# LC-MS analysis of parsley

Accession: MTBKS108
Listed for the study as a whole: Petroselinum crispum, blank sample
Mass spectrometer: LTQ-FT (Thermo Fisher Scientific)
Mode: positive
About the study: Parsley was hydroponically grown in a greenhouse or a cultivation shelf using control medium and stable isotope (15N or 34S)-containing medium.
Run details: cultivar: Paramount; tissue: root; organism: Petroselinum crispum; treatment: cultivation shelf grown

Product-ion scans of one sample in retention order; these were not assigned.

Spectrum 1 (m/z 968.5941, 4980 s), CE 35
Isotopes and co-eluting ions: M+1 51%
503.159	36
639.549	47
746.821	73
763.924	77
772.110	35
774.765	31
802.953	42
821.572	87
822.371	31
838.810	61
850.658	72
893.691	76
912.338	40
932.273	71
937.010	57
940.319	31
949.770	66
950.528	100

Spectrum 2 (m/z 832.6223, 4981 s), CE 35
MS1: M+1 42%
419.359	17
420.503	3
478.434	2
496.461	100
497.561	23

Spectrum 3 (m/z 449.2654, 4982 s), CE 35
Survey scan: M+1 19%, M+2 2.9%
168.999	7
186.967	3
245.279	5
263.255	6
337.316	100
431.153	43

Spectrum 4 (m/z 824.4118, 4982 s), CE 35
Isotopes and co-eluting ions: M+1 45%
274.177	4
329.264	4
481.392	4
513.489	3
538.512	3
641.367	2
659.485	5
677.281	5
713.527	5
731.471	3
749.555	2
770.474	2
788.480	29
806.406	100
807.488	9

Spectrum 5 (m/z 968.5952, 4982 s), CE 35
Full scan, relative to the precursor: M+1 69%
384.421	36
520.459	92
557.382	63
628.939	60
633.902	39
654.747	49
659.628	42
687.343	55
800.337	60
809.156	36
821.370	45
831.372	36
839.759	40
849.505	46
905.918	61
931.378	37
949.842	92
950.463	100

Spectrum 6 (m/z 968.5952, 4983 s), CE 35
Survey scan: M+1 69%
503.590	49
565.558	41
594.689	56
648.268	42
662.547	58
675.318	42
818.092	39
863.496	42
872.544	41
876.708	81
889.619	37
901.652	41
905.321	80
906.820	52
933.874	61
937.672	83
952.325	100
954.017	93

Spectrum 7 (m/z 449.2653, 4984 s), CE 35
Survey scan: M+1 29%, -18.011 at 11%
169.070	7
245.252	5
337.326	100
431.125	43

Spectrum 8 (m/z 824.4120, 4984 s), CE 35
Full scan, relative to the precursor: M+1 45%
274.159	2
329.249	2
482.436	2
514.418	2
642.470	2
660.444	4
678.299	4
696.242	2
714.421	7
732.501	4
750.429	2
789.458	27
807.433	100
808.554	5

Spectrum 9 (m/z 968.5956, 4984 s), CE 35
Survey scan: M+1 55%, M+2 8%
492.491	48
522.390	35
609.224	44
615.233	49
632.120	38
645.589	34
662.813	36
726.647	66
757.013	70
805.362	79
836.477	40
840.549	74
898.048	34
907.380	69
936.679	38
941.304	38
951.237	100
952.002	42

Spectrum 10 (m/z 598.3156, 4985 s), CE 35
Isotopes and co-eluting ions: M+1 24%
182.052	5
184.956	6
244.095	7
262.056	100
337.281	4
438.813	13
579.650	5
580.423	28

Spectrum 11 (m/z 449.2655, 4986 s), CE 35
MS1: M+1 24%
169.063	8
187.085	2
245.217	4
263.317	6
337.296	100
431.126	41

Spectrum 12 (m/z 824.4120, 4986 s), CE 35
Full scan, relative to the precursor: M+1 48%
329.209	2
539.482	2
660.434	5
678.467	3
714.377	7
732.494	3
763.635	2
789.476	28
807.394	100
808.604	6
